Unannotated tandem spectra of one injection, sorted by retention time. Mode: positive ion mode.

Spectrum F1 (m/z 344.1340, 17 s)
| m/z | rel. int. |
|---|---|
| 119.0495 | 10 |
| 123.0444 | 12 |
| 136.0758 | 15 |
| 148.0758 | 15 |
| 165.0545 | 13 |
| 182.0810 | 13 |
| 280.1184 | 21 |
| 308.1125 | 27 |
| 326.1234 | 100 |
| 344.1336 | 12 |

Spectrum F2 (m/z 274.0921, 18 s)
| m/z | rel. int. |
|---|---|
| 84.0451 | 40 |
| 97.0290 | 77 |
| 109.0289 | 14 |
| 130.0501 | 100 |
| 142.0501 | 20 |
| 192.0655 | 19 |
| 226.0710 | 32 |
| 238.0710 | 86 |
| 256.0817 | 40 |
| 274.0936 | 21 |

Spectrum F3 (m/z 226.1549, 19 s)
| m/z | rel. int. |
|---|---|
| 70.0659 | 23 |
| 84.0815 | 15 |
| 112.0758 | 2 |
| 125.0712 | 36 |
| 154.0737 | 7 |
| 181.1336 | 5 |
| 209.1286 | 97 |
| 212.0092 | 2 |
| 226.1551 | 100 |

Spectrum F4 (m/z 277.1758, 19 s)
| m/z | rel. int. |
|---|---|
| 81.0341 | 5 |
| 84.0815 | 8 |
| 86.0971 | 16 |
| 128.1071 | 8 |
| 145.1338 | 7 |
| 164.1071 | 17 |
| 223.1442 | 100 |
| 241.1551 | 6 |
| 259.1651 | 7 |
| 277.1755 | 28 |

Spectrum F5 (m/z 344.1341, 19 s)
| m/z | rel. int. |
|---|---|
| 107.0497 | 9 |
| 123.0444 | 14 |
| 136.0759 | 10 |
| 148.0759 | 11 |
| 165.0548 | 10 |
| 182.0811 | 14 |
| 280.1186 | 17 |
| 308.1128 | 30 |
| 326.1236 | 100 |
| 344.1336 | 12 |

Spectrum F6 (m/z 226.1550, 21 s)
| m/z | rel. int. |
|---|---|
| 70.0659 | 24 |
| 84.0814 | 16 |
| 112.0764 | 2 |
| 125.0712 | 37 |
| 154.0737 | 7 |
| 181.1334 | 6 |
| 209.1285 | 100 |
| 212.0085 | 2 |
| 226.1550 | 96 |

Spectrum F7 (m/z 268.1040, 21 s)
| m/z | rel. int. |
|---|---|
| 136.0619 | 100 |
| 152.0567 | 31 |
| 153.0408 | 2 |
| 268.1040 | 16 |

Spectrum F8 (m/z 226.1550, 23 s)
| m/z | rel. int. |
|---|---|
| 70.0659 | 23 |
| 84.0815 | 16 |
| 112.0761 | 3 |
| 125.0712 | 36 |
| 153.0661 | 2 |
| 154.0736 | 9 |
| 181.1335 | 5 |
| 209.1286 | 100 |
| 226.1550 | 97 |

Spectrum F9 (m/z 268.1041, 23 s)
| m/z | rel. int. |
|---|---|
| 117.0551 | 2 |
| 136.0619 | 100 |
| 152.0568 | 64 |
| 153.0410 | 3 |
| 268.1039 | 17 |

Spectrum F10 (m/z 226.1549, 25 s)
| m/z | rel. int. |
|---|---|
| 70.0659 | 24 |
| 84.0815 | 16 |
| 112.0761 | 2 |
| 125.0712 | 36 |
| 154.0737 | 7 |
| 181.1337 | 5 |
| 209.1286 | 100 |
| 226.1551 | 100 |

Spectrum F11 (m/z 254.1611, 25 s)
| m/z | rel. int. |
|---|---|
| 70.0659 | 11 |
| 98.0606 | 9 |
| 122.0966 | 2 |
| 125.0712 | 11 |
| 166.1338 | 2 |
| 167.1180 | 15 |
| 194.1291 | 13 |
| 195.1130 | 50 |
| 237.1350 | 4 |
| 254.1614 | 100 |

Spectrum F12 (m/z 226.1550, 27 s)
| m/z | rel. int. |
|---|---|
| 70.0659 | 24 |
| 84.0815 | 17 |
| 112.0760 | 3 |
| 125.0711 | 34 |
| 154.0737 | 7 |
| 181.1334 | 5 |
| 209.1285 | 100 |
| 212.0089 | 2 |
| 226.1550 | 98 |

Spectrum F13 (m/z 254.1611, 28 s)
| m/z | rel. int. |
|---|---|
| 70.0659 | 10 |
| 98.0606 | 9 |
| 122.0963 | 1 |
| 125.0711 | 10 |
| 167.1179 | 13 |
| 194.1290 | 8 |
| 195.1129 | 55 |
| 237.1349 | 4 |
| 254.1612 | 100 |

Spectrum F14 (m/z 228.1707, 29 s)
| m/z | rel. int. |
|---|---|
| 72.0815 | 17 |
| 84.0815 | 20 |
| 85.0403 | 8 |
| 99.0923 | 16 |
| 112.0761 | 9 |
| 127.0868 | 21 |
| 138.1279 | 7 |
| 183.1492 | 10 |
| 211.1443 | 93 |
| 228.1709 | 100 |

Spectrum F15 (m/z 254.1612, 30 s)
| m/z | rel. int. |
|---|---|
| 70.0659 | 10 |
| 97.0762 | 1 |
| 98.0606 | 9 |
| 122.0964 | 1 |
| 125.0711 | 11 |
| 167.1180 | 12 |
| 194.1289 | 6 |
| 195.1128 | 58 |
| 237.1348 | 4 |
| 254.1611 | 100 |

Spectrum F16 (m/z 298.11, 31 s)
| m/z | rel. int. |
|---|---|
| 73.0475 | 16 |
| 91.0580 | 20 |
| 152.0568 | 100 |
| 153.0407 | 8 |
| 166.0727 | 7 |
| 226.0427 | 10 |
| 266.9995 | 6 |
| 267.9996 | 44 |
| 282.0513 | 19 |
| 284.0308 | 28 |

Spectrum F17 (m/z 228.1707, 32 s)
| m/z | rel. int. |
|---|---|
| 72.0816 | 15 |
| 84.0814 | 22 |
| 85.0403 | 6 |
| 99.0921 | 16 |
| 112.0763 | 8 |
| 127.0867 | 20 |
| 138.1275 | 7 |
| 183.1493 | 12 |
| 211.1442 | 100 |
| 228.1708 | 97 |

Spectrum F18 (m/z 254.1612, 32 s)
| m/z | rel. int. |
|---|---|
| 70.0659 | 10 |
| 98.0606 | 10 |
| 122.0963 | 1 |
| 125.0712 | 11 |
| 167.1180 | 13 |
| 194.1289 | 6 |
| 195.1129 | 61 |
| 237.1346 | 4 |
| 254.1613 | 100 |

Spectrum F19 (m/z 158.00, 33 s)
| m/z | rel. int. |
|---|---|
| 78.9977 | 15 |
| 97.0081 | 50 |
| 106.9924 | 26 |
| 111.9687 | 4 |
| 125.0028 | 100 |
| 139.0183 | 5 |
| 158.0027 | 3 |

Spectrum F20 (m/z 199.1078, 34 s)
| m/z | rel. int. |
|---|---|
| 70.0659 | 22 |
| 109.0764 | 13 |
| 121.0763 | 34 |
| 125.0713 | 16 |
| 133.0761 | 9 |
| 135.0918 | 25 |
| 153.1023 | 21 |
| 163.0866 | 55 |
| 181.0972 | 56 |
| 199.1078 | 100 |

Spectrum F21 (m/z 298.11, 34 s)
| m/z | rel. int. |
|---|---|
| 73.0476 | 12 |
| 91.0580 | 13 |
| 152.0568 | 100 |
| 153.0409 | 6 |
| 166.0727 | 5 |
| 226.0442 | 6 |
| 266.9995 | 4 |
| 267.9995 | 28 |
| 282.0514 | 13 |
| 284.0308 | 20 |

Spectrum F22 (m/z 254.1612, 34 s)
| m/z | rel. int. |
|---|---|
| 70.0659 | 10 |
| 98.0606 | 9 |
| 125.0712 | 10 |
| 167.1181 | 12 |
| 194.1287 | 7 |
| 195.1129 | 58 |
| 237.1348 | 4 |
| 254.1613 | 100 |

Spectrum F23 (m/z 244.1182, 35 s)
| m/z | rel. int. |
|---|---|
| 84.0815 | 10 |
| 97.0290 | 13 |
| 100.0762 | 23 |
| 112.0762 | 18 |
| 124.0759 | 4 |
| 164.0705 | 5 |
| 196.0970 | 9 |
| 208.0970 | 43 |
| 226.1074 | 19 |
| 244.1181 | 100 |

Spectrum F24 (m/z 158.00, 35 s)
| m/z | rel. int. |
|---|---|
| 78.9977 | 16 |
| 97.0081 | 51 |
| 106.9924 | 28 |
| 111.9686 | 3 |
| 121.0077 | 2 |
| 125.0027 | 100 |
| 139.0182 | 5 |
| 158.0031 | 2 |

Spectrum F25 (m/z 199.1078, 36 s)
| m/z | rel. int. |
|---|---|
| 70.0659 | 12 |
| 109.0764 | 14 |
| 121.0764 | 41 |
| 125.0712 | 14 |
| 133.0760 | 10 |
| 135.0918 | 28 |
| 153.1023 | 10 |
| 163.0867 | 66 |
| 181.0972 | 58 |
| 199.1078 | 100 |

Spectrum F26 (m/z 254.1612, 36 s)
| m/z | rel. int. |
|---|---|
| 70.0659 | 11 |
| 98.0606 | 10 |
| 122.0968 | 1 |
| 125.0711 | 11 |
| 167.1180 | 13 |
| 194.1288 | 8 |
| 195.1129 | 58 |
| 237.1346 | 4 |
| 254.1613 | 100 |

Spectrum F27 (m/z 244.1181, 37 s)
| m/z | rel. int. |
|---|---|
| 84.0815 | 9 |
| 97.0289 | 10 |
| 100.0762 | 21 |
| 112.0761 | 16 |
| 124.0759 | 4 |
| 164.0705 | 7 |
| 196.0969 | 7 |
| 208.0970 | 42 |
| 226.1074 | 18 |
| 244.1181 | 100 |

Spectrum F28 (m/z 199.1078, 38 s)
| m/z | rel. int. |
|---|---|
| 70.0659 | 13 |
| 109.0765 | 14 |
| 121.0763 | 36 |
| 125.0712 | 14 |
| 133.0762 | 8 |
| 135.0918 | 26 |
| 153.1023 | 9 |
| 163.0867 | 64 |
| 181.0972 | 58 |
| 199.1079 | 100 |

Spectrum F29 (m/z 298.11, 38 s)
| m/z | rel. int. |
|---|---|
| 73.0475 | 15 |
| 91.0580 | 18 |
| 152.0568 | 100 |
| 153.0407 | 7 |
| 225.0432 | 4 |
| 226.0433 | 10 |
| 267.0001 | 5 |
| 267.9996 | 40 |
| 282.0513 | 17 |
| 284.0309 | 26 |

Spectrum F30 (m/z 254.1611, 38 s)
| m/z | rel. int. |
|---|---|
| 66.9159 | 1 |
| 70.0660 | 10 |
| 98.0605 | 9 |
| 125.0712 | 11 |
| 167.1181 | 13 |
| 194.1290 | 6 |
| 195.1129 | 58 |
| 237.1351 | 4 |
| 254.1613 | 100 |

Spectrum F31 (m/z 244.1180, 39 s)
| m/z | rel. int. |
|---|---|
| 84.0814 | 8 |
| 97.0290 | 9 |
| 100.0762 | 21 |
| 112.0761 | 15 |
| 124.0760 | 4 |
| 164.0706 | 6 |
| 196.0970 | 8 |
| 208.0969 | 42 |
| 226.1074 | 17 |
| 244.1180 | 100 |

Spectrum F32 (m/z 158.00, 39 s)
| m/z | rel. int. |
|---|---|
| 78.9977 | 15 |
| 97.0081 | 51 |
| 106.9924 | 27 |
| 111.9688 | 3 |
| 112.0762 | 4 |
| 125.0027 | 100 |
| 139.0183 | 5 |
| 158.0029 | 2 |

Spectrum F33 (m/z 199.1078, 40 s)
| m/z | rel. int. |
|---|---|
| 70.0659 | 17 |
| 100.0761 | 15 |
| 109.0765 | 13 |
| 121.0763 | 39 |
| 125.0713 | 14 |
| 135.0918 | 28 |
| 153.1024 | 14 |
| 163.0867 | 62 |
| 181.0973 | 58 |
| 199.1079 | 100 |

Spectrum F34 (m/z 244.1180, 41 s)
| m/z | rel. int. |
|---|---|
| 84.0815 | 10 |
| 97.0290 | 16 |
| 100.0762 | 26 |
| 112.0761 | 17 |
| 136.0758 | 3 |
| 164.0707 | 6 |
| 196.0970 | 9 |
| 208.0970 | 40 |
| 226.1074 | 20 |
| 244.1181 | 100 |

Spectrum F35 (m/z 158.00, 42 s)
| m/z | rel. int. |
|---|---|
| 78.9977 | 15 |
| 97.0082 | 50 |
| 106.9924 | 27 |
| 111.9687 | 2 |
| 112.0762 | 2 |
| 121.0079 | 2 |
| 125.0028 | 100 |
| 139.0184 | 6 |
| 158.0031 | 3 |

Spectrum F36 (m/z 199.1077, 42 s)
| m/z | rel. int. |
|---|---|
| 70.0660 | 19 |
| 100.0762 | 36 |
| 109.0765 | 14 |
| 121.0764 | 41 |
| 125.0711 | 16 |
| 135.0918 | 28 |
| 153.1022 | 15 |
| 163.0866 | 59 |
| 181.0973 | 63 |
| 199.1079 | 100 |

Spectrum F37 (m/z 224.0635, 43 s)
| m/z | rel. int. |
|---|---|
| 73.0475 | 8 |
| 91.0580 | 6 |
| 155.9749 | 16 |
| 156.9823 | 8 |
| 177.9568 | 9 |
| 200.9723 | 22 |
| 208.0322 | 12 |
| 209.0112 | 6 |
| 210.0120 | 50 |
| 224.0641 | 100 |

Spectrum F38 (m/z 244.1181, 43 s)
| m/z | rel. int. |
|---|---|
| 84.0814 | 12 |
| 97.0290 | 22 |
| 100.0762 | 34 |
| 112.0761 | 20 |
| 136.0760 | 4 |
| 164.0706 | 4 |
| 196.0970 | 14 |
| 208.0969 | 32 |
| 226.1074 | 24 |
| 244.1181 | 100 |

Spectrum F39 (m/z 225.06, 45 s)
| m/z | rel. int. |
|---|---|
| 73.0475 | 11 |
| 75.0444 | 2 |
| 91.0579 | 10 |
| 93.0546 | 2 |
| 201.9725 | 2 |
| 207.0324 | 6 |
| 209.0112 | 20 |
| 209.0302 | 11 |
| 211.0086 | 55 |
| 225.0617 | 100 |

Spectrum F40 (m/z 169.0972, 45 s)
| m/z | rel. int. |
|---|---|
| 70.0659 | 18 |
| 80.0501 | 4 |
| 98.0606 | 6 |
| 108.0687 | 5 |
| 109.0765 | 29 |
| 121.0764 | 27 |
| 125.0712 | 27 |
| 133.0761 | 8 |
| 151.0867 | 98 |
| 169.0973 | 100 |

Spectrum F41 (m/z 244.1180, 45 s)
| m/z | rel. int. |
|---|---|
| 84.0815 | 15 |
| 97.0290 | 28 |
| 100.0762 | 53 |
| 112.0761 | 24 |
| 136.0759 | 5 |
| 164.0706 | 3 |
| 196.0970 | 19 |
| 208.0970 | 27 |
| 226.1074 | 28 |
| 244.1180 | 100 |

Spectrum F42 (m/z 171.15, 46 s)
| m/z | rel. int. |
|---|---|
| 53.9399 | 5 |
| 55.0552 | 9 |
| 69.0706 | 4 |
| 72.0452 | 57 |
| 83.0863 | 15 |
| 88.9530 | 4 |
| 89.0716 | 62 |
| 126.9556 | 9 |
| 144.9664 | 8 |
| 171.1492 | 100 |

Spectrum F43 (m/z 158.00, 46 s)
| m/z | rel. int. |
|---|---|
| 78.9977 | 13 |
| 97.0081 | 48 |
| 106.9924 | 27 |
| 111.9689 | 3 |
| 125.0028 | 100 |
| 139.0184 | 6 |
| 158.0031 | 2 |

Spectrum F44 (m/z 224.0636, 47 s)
| m/z | rel. int. |
|---|---|
| 73.0474 | 6 |
| 91.0579 | 5 |
| 155.9746 | 7 |
| 156.9831 | 4 |
| 177.9560 | 4 |
| 200.9719 | 11 |
| 208.0318 | 11 |
| 209.0118 | 5 |
| 210.0120 | 46 |
| 224.0644 | 100 |

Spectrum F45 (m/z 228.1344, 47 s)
| m/z | rel. int. |
|---|---|
| 69.0707 | 3 |
| 85.0403 | 19 |
| 86.0971 | 3 |
| 96.0813 | 3 |
| 113.0350 | 7 |
| 113.1077 | 19 |
| 141.1023 | 32 |
| 169.0972 | 20 |
| 211.1078 | 100 |
| 228.1355 | 3 |

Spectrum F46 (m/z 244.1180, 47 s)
| m/z | rel. int. |
|---|---|
| 84.0814 | 14 |
| 97.0289 | 29 |
| 100.0762 | 52 |
| 112.0761 | 22 |
| 136.0758 | 4 |
| 164.0707 | 3 |
| 196.0968 | 19 |
| 208.0969 | 26 |
| 226.1073 | 29 |
| 244.1180 | 100 |

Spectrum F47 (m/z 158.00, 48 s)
| m/z | rel. int. |
|---|---|
| 78.9977 | 15 |
| 97.0081 | 46 |
| 106.9924 | 28 |
| 111.9686 | 2 |
| 125.0028 | 100 |
| 139.0182 | 5 |
| 158.0030 | 2 |

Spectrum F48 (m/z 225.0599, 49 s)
| m/z | rel. int. |
|---|---|
| 73.0476 | 8 |
| 75.0442 | 2 |
| 91.0579 | 11 |
| 93.0545 | 5 |
| 201.9740 | 2 |
| 207.0330 | 2 |
| 209.0112 | 18 |
| 209.0303 | 11 |
| 211.0085 | 51 |
| 225.0617 | 100 |

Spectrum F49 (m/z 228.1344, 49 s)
| m/z | rel. int. |
|---|---|
| 69.0706 | 3 |
| 85.0403 | 16 |
| 86.0969 | 3 |
| 96.0813 | 4 |
| 113.0349 | 6 |
| 113.1077 | 17 |
| 141.1023 | 34 |
| 169.0972 | 18 |
| 211.1078 | 100 |
| 228.1350 | 4 |

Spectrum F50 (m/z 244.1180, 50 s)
| m/z | rel. int. |
|---|---|
| 84.0816 | 12 |
| 86.0972 | 2 |
| 97.0289 | 24 |
| 100.0762 | 43 |
| 112.0761 | 25 |
| 136.0757 | 5 |
| 196.0970 | 19 |
| 208.0968 | 29 |
| 226.1075 | 29 |
| 244.1180 | 100 |

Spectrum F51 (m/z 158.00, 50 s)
| m/z | rel. int. |
|---|---|
| 78.9977 | 15 |
| 97.0081 | 50 |
| 106.9924 | 29 |
| 111.9687 | 3 |
| 125.0027 | 100 |
| 139.0183 | 5 |
| 158.0031 | 3 |

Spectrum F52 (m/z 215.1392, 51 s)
| m/z | rel. int. |
|---|---|
| 56.0503 | 15 |
| 58.0660 | 13 |
| 86.0971 | 36 |
| 116.0708 | 9 |
| 141.1023 | 55 |
| 141.1387 | 14 |
| 169.1336 | 100 |
| 197.0918 | 10 |
| 197.1287 | 57 |
| 215.1407 | 47 |

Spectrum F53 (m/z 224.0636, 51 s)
| m/z | rel. int. |
|---|---|
| 73.0475 | 8 |
| 91.0582 | 7 |
| 135.0919 | 3 |
| 155.9747 | 5 |
| 158.9766 | 6 |
| 200.9725 | 10 |
| 208.0323 | 13 |
| 209.0122 | 6 |
| 210.0120 | 43 |
| 224.0642 | 100 |

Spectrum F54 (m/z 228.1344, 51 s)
| m/z | rel. int. |
|---|---|
| 69.0707 | 4 |
| 85.0403 | 17 |
| 86.0972 | 3 |
| 96.0812 | 5 |
| 113.0348 | 4 |
| 113.1077 | 15 |
| 141.1024 | 37 |
| 169.0972 | 17 |
| 211.1078 | 100 |
| 228.1346 | 4 |

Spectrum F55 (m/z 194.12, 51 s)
| m/z | rel. int. |
|---|---|
| 58.0660 | 13 |
| 82.9339 | 4 |
| 107.0496 | 13 |
| 128.1073 | 2 |
| 135.0442 | 52 |
| 141.9702 | 5 |
| 142.9783 | 3 |
| 170.9731 | 17 |
| 188.9243 | 2 |
| 194.1176 | 100 |

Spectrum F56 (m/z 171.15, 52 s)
| m/z | rel. int. |
|---|---|
| 53.9398 | 5 |
| 55.0551 | 12 |
| 69.0706 | 4 |
| 72.0452 | 57 |
| 83.0862 | 14 |
| 89.0716 | 61 |
| 111.0808 | 5 |
| 126.9557 | 8 |
| 144.9662 | 7 |
| 171.1494 | 100 |

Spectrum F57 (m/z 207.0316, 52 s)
| m/z | rel. int. |
|---|---|
| 73.0475 | 50 |
| 88.8657 | 12 |
| 90.9481 | 16 |
| 91.0582 | 100 |
| 126.9855 | 12 |
| 169.0353 | 16 |
| 177.0664 | 14 |
| 191.0011 | 14 |
| 201.9431 | 48 |
| 207.0330 | 18 |

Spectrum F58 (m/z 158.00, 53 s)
| m/z | rel. int. |
|---|---|
| 78.9977 | 14 |
| 97.0082 | 47 |
| 106.9924 | 27 |
| 111.9689 | 2 |
| 125.0028 | 100 |
| 139.0183 | 5 |
| 158.0028 | 2 |

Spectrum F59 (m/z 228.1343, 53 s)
| m/z | rel. int. |
|---|---|
| 69.0706 | 4 |
| 84.0815 | 2 |
| 85.0403 | 16 |
| 86.0971 | 5 |
| 96.0814 | 5 |
| 113.0351 | 5 |
| 113.1078 | 16 |
| 141.1023 | 34 |
| 169.0974 | 16 |
| 211.1077 | 100 |

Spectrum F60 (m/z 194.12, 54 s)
| m/z | rel. int. |
|---|---|
| 58.0660 | 17 |
| 82.9341 | 4 |
| 107.0496 | 13 |
| 135.0442 | 56 |
| 137.0596 | 3 |
| 141.9700 | 5 |
| 142.9787 | 4 |
| 146.0601 | 3 |
| 170.9731 | 17 |
| 194.1176 | 100 |

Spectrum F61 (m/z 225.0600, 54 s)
| m/z | rel. int. |
|---|---|
| 73.0474 | 11 |
| 75.0443 | 3 |
| 91.0578 | 8 |
| 93.0544 | 2 |
| 192.9980 | 4 |
| 207.0317 | 3 |
| 209.0111 | 22 |
| 209.0303 | 12 |
| 211.0086 | 57 |
| 225.0617 | 100 |

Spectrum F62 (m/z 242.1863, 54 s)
| m/z | rel. int. |
|---|---|
| 84.0815 | 21 |
| 85.0405 | 11 |
| 86.0971 | 17 |
| 112.0761 | 9 |
| 113.1078 | 12 |
| 137.0237 | 7 |
| 141.1024 | 17 |
| 197.1651 | 13 |
| 225.1598 | 100 |
| 242.1863 | 98 |

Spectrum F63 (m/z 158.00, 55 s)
| m/z | rel. int. |
|---|---|
| 78.9977 | 14 |
| 97.0082 | 49 |
| 106.9924 | 27 |
| 111.9688 | 3 |
| 125.0028 | 100 |
| 139.0183 | 5 |
| 158.0032 | 2 |

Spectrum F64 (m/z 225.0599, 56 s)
| m/z | rel. int. |
|---|---|
| 73.0475 | 8 |
| 75.0443 | 2 |
| 91.0581 | 11 |
| 93.0548 | 2 |
| 201.9735 | 2 |
| 207.0321 | 5 |
| 209.0115 | 22 |
| 209.0298 | 11 |
| 211.0086 | 51 |
| 225.0618 | 100 |

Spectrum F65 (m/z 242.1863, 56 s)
| m/z | rel. int. |
|---|---|
| 84.0815 | 22 |
| 85.0403 | 9 |
| 86.0971 | 15 |
| 112.0760 | 8 |
| 113.1077 | 12 |
| 141.1024 | 16 |
| 152.1432 | 5 |
| 197.1649 | 11 |
| 225.1599 | 94 |
| 242.1864 | 100 |

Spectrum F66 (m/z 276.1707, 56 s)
| m/z | rel. int. |
|---|---|
| 84.0815 | 23 |
| 91.0549 | 32 |
| 112.0758 | 7 |
| 120.0811 | 28 |
| 129.1025 | 6 |
| 130.0655 | 5 |
| 175.0864 | 11 |
| 231.1495 | 10 |
| 259.1444 | 96 |
| 276.1707 | 100 |

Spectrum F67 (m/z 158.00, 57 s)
| m/z | rel. int. |
|---|---|
| 78.9977 | 14 |
| 97.0082 | 50 |
| 106.9924 | 29 |
| 111.9686 | 2 |
| 125.0028 | 100 |
| 139.0184 | 5 |
| 158.0027 | 3 |

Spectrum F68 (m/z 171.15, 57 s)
| m/z | rel. int. |
|---|---|
| 53.9399 | 5 |
| 55.0551 | 11 |
| 58.0660 | 23 |
| 72.0452 | 59 |
| 83.0862 | 15 |
| 89.0716 | 61 |
| 126.9557 | 10 |
| 144.1020 | 10 |
| 144.9660 | 9 |
| 171.1493 | 100 |

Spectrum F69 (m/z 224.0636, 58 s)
| m/z | rel. int. |
|---|---|
| 73.0475 | 8 |
| 91.0582 | 6 |
| 155.9746 | 6 |
| 156.9838 | 2 |
| 158.9762 | 4 |
| 177.9562 | 3 |
| 200.9722 | 9 |
| 208.0321 | 12 |
| 210.0116 | 43 |
| 224.0641 | 100 |

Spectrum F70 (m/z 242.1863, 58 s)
| m/z | rel. int. |
|---|---|
| 84.0815 | 22 |
| 85.0403 | 11 |
| 86.0971 | 17 |
| 112.0760 | 8 |
| 113.1077 | 13 |
| 141.1023 | 16 |
| 152.1433 | 7 |
| 197.1649 | 11 |
| 225.1598 | 92 |
| 242.1863 | 100 |

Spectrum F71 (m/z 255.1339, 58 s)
| m/z | rel. int. |
|---|---|
| 84.0815 | 17 |
| 94.0657 | 9 |
| 120.0812 | 6 |
| 148.1121 | 65 |
| 158.0965 | 10 |
| 175.1231 | 100 |
| 176.1070 | 6 |
| 213.9226 | 5 |
| 219.1130 | 9 |
| 237.1234 | 14 |

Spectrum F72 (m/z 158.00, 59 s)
| m/z | rel. int. |
|---|---|
| 78.9977 | 15 |
| 97.0082 | 49 |
| 106.9924 | 29 |
| 111.9687 | 2 |
| 125.0028 | 100 |
| 139.0182 | 5 |
| 158.0033 | 2 |

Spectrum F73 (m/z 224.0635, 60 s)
| m/z | rel. int. |
|---|---|
| 73.0475 | 7 |
| 91.0581 | 7 |
| 155.9745 | 6 |
| 156.9829 | 5 |
| 158.9767 | 5 |
| 200.9722 | 9 |
| 208.0323 | 9 |
| 209.0116 | 7 |
| 210.0119 | 47 |
| 224.0643 | 100 |

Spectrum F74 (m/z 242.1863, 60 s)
| m/z | rel. int. |
|---|---|
| 84.0815 | 23 |
| 85.0403 | 8 |
| 86.0971 | 15 |
| 112.0762 | 8 |
| 113.1077 | 12 |
| 141.1023 | 16 |
| 152.1433 | 7 |
| 197.1649 | 11 |
| 225.1598 | 90 |
| 242.1863 | 100 |

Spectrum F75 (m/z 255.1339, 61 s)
| m/z | rel. int. |
|---|---|
| 82.0659 | 6 |
| 84.0815 | 14 |
| 94.0656 | 11 |
| 148.1121 | 68 |
| 158.0965 | 13 |
| 175.1231 | 100 |
| 176.1071 | 6 |
| 213.9230 | 4 |
| 219.1131 | 8 |
| 237.1232 | 14 |

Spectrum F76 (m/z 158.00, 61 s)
| m/z | rel. int. |
|---|---|
| 78.9977 | 14 |
| 97.0082 | 48 |
| 106.9924 | 27 |
| 111.9689 | 2 |
| 125.0028 | 100 |
| 139.0182 | 5 |
| 158.0031 | 3 |

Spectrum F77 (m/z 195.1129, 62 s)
| m/z | rel. int. |
|---|---|
| 70.0659 | 51 |
| 89.0603 | 2 |
| 98.0606 | 24 |
| 136.0475 | 2 |
| 195.1126 | 100 |

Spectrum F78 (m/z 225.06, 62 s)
| m/z | rel. int. |
|---|---|
| 73.0473 | 10 |
| 91.0579 | 8 |
| 93.0547 | 5 |
| 192.9818 | 2 |
| 192.9975 | 5 |
| 207.0325 | 9 |
| 209.0114 | 24 |
| 209.0304 | 15 |
| 211.0086 | 60 |
| 225.0617 | 100 |

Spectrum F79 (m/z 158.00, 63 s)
| m/z | rel. int. |
|---|---|
| 78.9977 | 15 |
| 97.0082 | 48 |
| 106.9924 | 26 |
| 111.9688 | 2 |
| 125.0028 | 100 |
| 139.0182 | 5 |
| 158.0031 | 2 |

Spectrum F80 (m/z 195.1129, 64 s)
| m/z | rel. int. |
|---|---|
| 70.0659 | 50 |
| 98.0606 | 24 |
| 136.0476 | 1 |
| 195.1128 | 100 |

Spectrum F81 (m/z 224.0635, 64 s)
| m/z | rel. int. |
|---|---|
| 73.0475 | 8 |
| 91.0581 | 7 |
| 155.9745 | 8 |
| 156.9826 | 4 |
| 158.9771 | 4 |
| 200.9721 | 8 |
| 208.0321 | 10 |
| 209.0115 | 6 |
| 210.0120 | 53 |
| 224.0641 | 100 |

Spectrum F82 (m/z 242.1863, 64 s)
| m/z | rel. int. |
|---|---|
| 84.0814 | 24 |
| 85.0402 | 8 |
| 86.0971 | 14 |
| 112.0763 | 7 |
| 113.1076 | 11 |
| 141.1021 | 14 |
| 152.1437 | 5 |
| 197.1649 | 12 |
| 225.1597 | 96 |
| 242.1863 | 100 |

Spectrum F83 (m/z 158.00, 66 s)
| m/z | rel. int. |
|---|---|
| 78.9977 | 15 |
| 97.0082 | 47 |
| 106.9924 | 28 |
| 111.9687 | 2 |
| 125.0027 | 100 |
| 129.9792 | 2 |
| 139.0182 | 5 |
| 158.0030 | 3 |

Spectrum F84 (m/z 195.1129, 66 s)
| m/z | rel. int. |
|---|---|
| 70.0659 | 50 |
| 89.0603 | 1 |
| 98.0606 | 25 |
| 136.0479 | 1 |
| 195.1127 | 100 |

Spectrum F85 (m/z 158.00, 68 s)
| m/z | rel. int. |
|---|---|
| 78.9977 | 15 |
| 97.0081 | 46 |
| 106.9924 | 26 |
| 111.9687 | 2 |
| 125.0028 | 100 |
| 139.0183 | 6 |
| 158.0029 | 3 |

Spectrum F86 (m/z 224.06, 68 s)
| m/z | rel. int. |
|---|---|
| 73.0475 | 17 |
| 91.0577 | 10 |
| 155.9748 | 15 |
| 158.9765 | 11 |
| 177.9565 | 4 |
| 192.0016 | 4 |
| 200.9730 | 19 |
| 208.0319 | 20 |
| 209.0121 | 12 |
| 210.0117 | 100 |

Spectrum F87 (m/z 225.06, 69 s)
| m/z | rel. int. |
|---|---|
| 73.0476 | 9 |
| 75.0441 | 5 |
| 91.0582 | 8 |
| 93.0546 | 2 |
| 192.9975 | 2 |
| 207.0325 | 5 |
| 209.0113 | 20 |
| 209.0305 | 10 |
| 211.0085 | 49 |
| 225.0618 | 100 |

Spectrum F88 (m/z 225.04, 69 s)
| m/z | rel. int. |
|---|---|
| 73.0474 | 4 |
| 91.0578 | 3 |
| 93.0548 | 1 |
| 201.9735 | 1 |
| 207.0324 | 2 |
| 209.0112 | 8 |
| 209.0300 | 4 |
| 210.0118 | 1 |
| 211.0084 | 18 |
| 225.0424 | 100 |

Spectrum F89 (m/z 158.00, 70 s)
| m/z | rel. int. |
|---|---|
| 78.9977 | 14 |
| 97.0082 | 49 |
| 106.9924 | 27 |
| 111.9686 | 2 |
| 125.0028 | 100 |
| 139.0182 | 5 |

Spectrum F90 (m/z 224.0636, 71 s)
| m/z | rel. int. |
|---|---|
| 73.0476 | 6 |
| 91.0577 | 5 |
| 136.0759 | 8 |
| 155.9748 | 7 |
| 158.9766 | 4 |
| 177.9563 | 4 |
| 200.9722 | 9 |
| 208.0324 | 11 |
| 210.0117 | 46 |
| 224.0642 | 100 |

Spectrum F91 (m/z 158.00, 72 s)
| m/z | rel. int. |
|---|---|
| 78.9977 | 14 |
| 97.0081 | 49 |
| 106.9924 | 27 |
| 111.9687 | 2 |
| 125.0027 | 100 |
| 139.0183 | 5 |
| 158.0028 | 2 |

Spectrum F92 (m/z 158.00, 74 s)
| m/z | rel. int. |
|---|---|
| 78.9977 | 16 |
| 97.0081 | 50 |
| 106.9924 | 29 |
| 111.0237 | 2 |
| 125.0027 | 100 |
| 139.0182 | 5 |
| 158.0030 | 3 |

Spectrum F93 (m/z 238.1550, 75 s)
| m/z | rel. int. |
|---|---|
| 123.0921 | 9 |
| 146.0838 | 3 |
| 147.0917 | 12 |
| 149.1071 | 9 |
| 175.1230 | 53 |
| 192.1023 | 4 |
| 192.1497 | 30 |
| 193.1337 | 39 |
| 214.9227 | 6 |
| 238.1550 | 100 |

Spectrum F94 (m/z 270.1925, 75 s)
| m/z | rel. int. |
|---|---|
| 70.0660 | 3 |
| 86.0971 | 6 |
| 98.0606 | 16 |
| 113.1074 | 2 |
| 138.1278 | 4 |
| 166.1229 | 4 |
| 183.1494 | 16 |
| 211.1442 | 39 |
| 253.1659 | 7 |
| 270.1926 | 100 |

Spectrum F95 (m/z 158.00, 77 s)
| m/z | rel. int. |
|---|---|
| 78.9977 | 14 |
| 97.0082 | 48 |
| 106.9924 | 27 |
| 125.0028 | 100 |
| 139.0184 | 5 |
| 158.0028 | 2 |

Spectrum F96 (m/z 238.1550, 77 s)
| m/z | rel. int. |
|---|---|
| 55.9351 | 4 |
| 123.0920 | 9 |
| 146.0842 | 4 |
| 147.0918 | 16 |
| 149.1075 | 8 |
| 175.1231 | 57 |
| 192.1494 | 27 |
| 193.1337 | 36 |
| 214.9224 | 10 |
| 238.1550 | 100 |

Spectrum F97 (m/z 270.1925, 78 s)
| m/z | rel. int. |
|---|---|
| 70.0658 | 3 |
| 86.0971 | 5 |
| 98.0605 | 18 |
| 138.1279 | 4 |
| 141.1021 | 3 |
| 166.1225 | 3 |
| 183.1492 | 14 |
| 211.1441 | 34 |
| 253.1659 | 8 |
| 270.1925 | 100 |

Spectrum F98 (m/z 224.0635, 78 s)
| m/z | rel. int. |
|---|---|
| 73.0474 | 7 |
| 136.0758 | 17 |
| 155.9752 | 6 |
| 165.0544 | 7 |
| 178.0738 | 7 |
| 178.0864 | 7 |
| 200.9723 | 8 |
| 208.0323 | 11 |
| 210.0120 | 49 |
| 224.0642 | 100 |

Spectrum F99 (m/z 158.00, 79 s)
| m/z | rel. int. |
|---|---|
| 78.9977 | 15 |
| 97.0081 | 50 |
| 106.9924 | 29 |
| 125.0027 | 100 |
| 139.0181 | 4 |
| 140.1070 | 3 |
| 158.0029 | 2 |

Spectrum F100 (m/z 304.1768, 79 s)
| m/z | rel. int. |
|---|---|
| 70.0658 | 4 |
| 91.0548 | 10 |
| 98.0606 | 17 |
| 120.0811 | 9 |
| 172.1120 | 4 |
| 200.1070 | 7 |
| 217.1337 | 9 |
| 245.1285 | 36 |
| 287.1499 | 8 |
| 304.1769 | 100 |

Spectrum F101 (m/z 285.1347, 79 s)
| m/z | rel. int. |
|---|---|
| 82.0532 | 8 |
| 83.0609 | 7 |
| 110.0717 | 50 |
| 120.0810 | 18 |
| 166.0615 | 8 |
| 212.1182 | 10 |
| 257.1401 | 10 |
| 268.1083 | 5 |
| 268.9773 | 8 |
| 285.1347 | 100 |

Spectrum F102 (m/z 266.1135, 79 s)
| m/z | rel. int. |
|---|---|
| 70.0657 | 9 |
| 95.0608 | 10 |
| 96.0449 | 11 |
| 124.0393 | 8 |
| 190.0977 | 10 |
| 202.0975 | 52 |
| 220.1086 | 11 |
| 236.1026 | 20 |
| 248.1032 | 70 |
| 266.1137 | 100 |

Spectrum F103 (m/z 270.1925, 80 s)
| m/z | rel. int. |
|---|---|
| 70.0659 | 3 |
| 86.0972 | 5 |
| 98.0606 | 15 |
| 138.1278 | 4 |
| 141.1025 | 3 |
| 166.1228 | 3 |
| 183.1492 | 15 |
| 211.1443 | 36 |
| 253.1661 | 8 |
| 270.1926 | 100 |

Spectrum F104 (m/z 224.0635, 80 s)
| m/z | rel. int. |
|---|---|
| 73.0476 | 8 |
| 91.0578 | 6 |
| 136.0756 | 15 |
| 177.9570 | 7 |
| 178.0719 | 5 |
| 200.9726 | 10 |
| 208.0321 | 12 |
| 209.0117 | 6 |
| 210.0118 | 52 |
| 224.0641 | 100 |

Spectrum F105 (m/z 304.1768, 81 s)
| m/z | rel. int. |
|---|---|
| 70.0659 | 4 |
| 91.0548 | 8 |
| 98.0606 | 17 |
| 120.0810 | 8 |
| 175.0863 | 3 |
| 200.1070 | 7 |
| 217.1334 | 10 |
| 245.1284 | 38 |
| 287.1504 | 8 |
| 304.1767 | 100 |

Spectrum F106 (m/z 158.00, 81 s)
| m/z | rel. int. |
|---|---|
| 78.9977 | 16 |
| 97.0081 | 49 |
| 106.9923 | 28 |
| 125.0027 | 100 |
| 139.0182 | 5 |
| 158.0027 | 2 |

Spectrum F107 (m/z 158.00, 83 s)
| m/z | rel. int. |
|---|---|
| 78.9977 | 15 |
| 97.0082 | 46 |
| 106.9924 | 27 |
| 125.0028 | 100 |
| 139.0182 | 5 |
| 158.0032 | 2 |

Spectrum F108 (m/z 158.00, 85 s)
| m/z | rel. int. |
|---|---|
| 78.9977 | 15 |
| 97.0081 | 49 |
| 106.9924 | 28 |
| 125.0027 | 100 |
| 139.0182 | 5 |

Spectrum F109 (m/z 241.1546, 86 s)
| m/z | rel. int. |
|---|---|
| 82.0658 | 10 |
| 84.0815 | 42 |
| 96.0450 | 14 |
| 108.0449 | 56 |
| 152.1070 | 8 |
| 164.1071 | 52 |
| 169.1340 | 8 |
| 181.1336 | 73 |
| 211.1440 | 11 |
| 223.1442 | 100 |

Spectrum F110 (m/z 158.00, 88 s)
| m/z | rel. int. |
|---|---|
| 78.9977 | 15 |
| 97.0081 | 51 |
| 106.9924 | 27 |
| 125.0028 | 100 |
| 139.0183 | 5 |
| 158.0025 | 2 |

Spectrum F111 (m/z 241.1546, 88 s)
| m/z | rel. int. |
|---|---|
| 82.0658 | 17 |
| 84.0815 | 50 |
| 96.0450 | 12 |
| 108.0448 | 55 |
| 164.1070 | 58 |
| 181.1337 | 90 |
| 211.1440 | 14 |
| 223.1441 | 100 |
| 225.0435 | 13 |
| 241.1558 | 17 |

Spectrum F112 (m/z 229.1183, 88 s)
| m/z | rel. int. |
|---|---|
| 70.0659 | 14 |
| 85.0403 | 24 |
| 86.0971 | 31 |
| 113.0350 | 9 |
| 113.1077 | 13 |
| 116.0709 | 38 |
| 141.1023 | 55 |
| 169.0972 | 14 |
| 211.1078 | 100 |
| 229.1191 | 9 |

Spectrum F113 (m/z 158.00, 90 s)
| m/z | rel. int. |
|---|---|
| 78.9977 | 14 |
| 97.0081 | 47 |
| 106.9924 | 27 |
| 125.0028 | 100 |
| 139.0182 | 6 |
| 158.0027 | 3 |

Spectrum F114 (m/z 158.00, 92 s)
| m/z | rel. int. |
|---|---|
| 78.9977 | 15 |
| 97.0081 | 48 |
| 106.9924 | 27 |
| 125.0027 | 100 |
| 139.0182 | 5 |
| 158.0029 | 3 |

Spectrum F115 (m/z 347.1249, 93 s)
| m/z | rel. int. |
|---|---|
| 75.9423 | 1 |
| 105.8747 | 1 |
| 139.0842 | 41 |
| 196.0945 | 8 |
| 237.8396 | 1 |
| 260.7773 | 1 |
| 267.1315 | 2 |
| 293.7289 | 1 |
| 329.1126 | 2 |
| 347.1248 | 100 |

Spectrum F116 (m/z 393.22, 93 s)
| m/z | rel. int. |
|---|---|
| 72.0815 | 31 |
| 150.0271 | 15 |
| 150.0914 | 26 |
| 216.1233 | 15 |
| 231.1706 | 15 |
| 309.1812 | 100 |
| 339.1922 | 22 |
| 357.2026 | 48 |
| 375.2124 | 38 |
| 393.2223 | 47 |

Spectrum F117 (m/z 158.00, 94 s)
| m/z | rel. int. |
|---|---|
| 78.9977 | 14 |
| 97.0081 | 51 |
| 106.9923 | 29 |
| 125.0027 | 100 |
| 139.0182 | 5 |
| 158.0027 | 2 |

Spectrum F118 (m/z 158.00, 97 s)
| m/z | rel. int. |
|---|---|
| 78.9977 | 16 |
| 97.0081 | 49 |
| 106.9924 | 27 |
| 125.0027 | 100 |
| 139.0182 | 5 |
| 158.0029 | 3 |

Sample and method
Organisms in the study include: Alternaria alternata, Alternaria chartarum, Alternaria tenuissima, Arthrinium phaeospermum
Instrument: Q Exactive Plus
Study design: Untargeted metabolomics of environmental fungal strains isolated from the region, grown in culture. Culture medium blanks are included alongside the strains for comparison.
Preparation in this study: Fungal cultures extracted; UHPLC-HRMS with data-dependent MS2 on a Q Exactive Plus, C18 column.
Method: UHPLC-HRMS ddMS2 C18 Q Exactive Plus
Study: environmental fungi dataset 01
Keywords: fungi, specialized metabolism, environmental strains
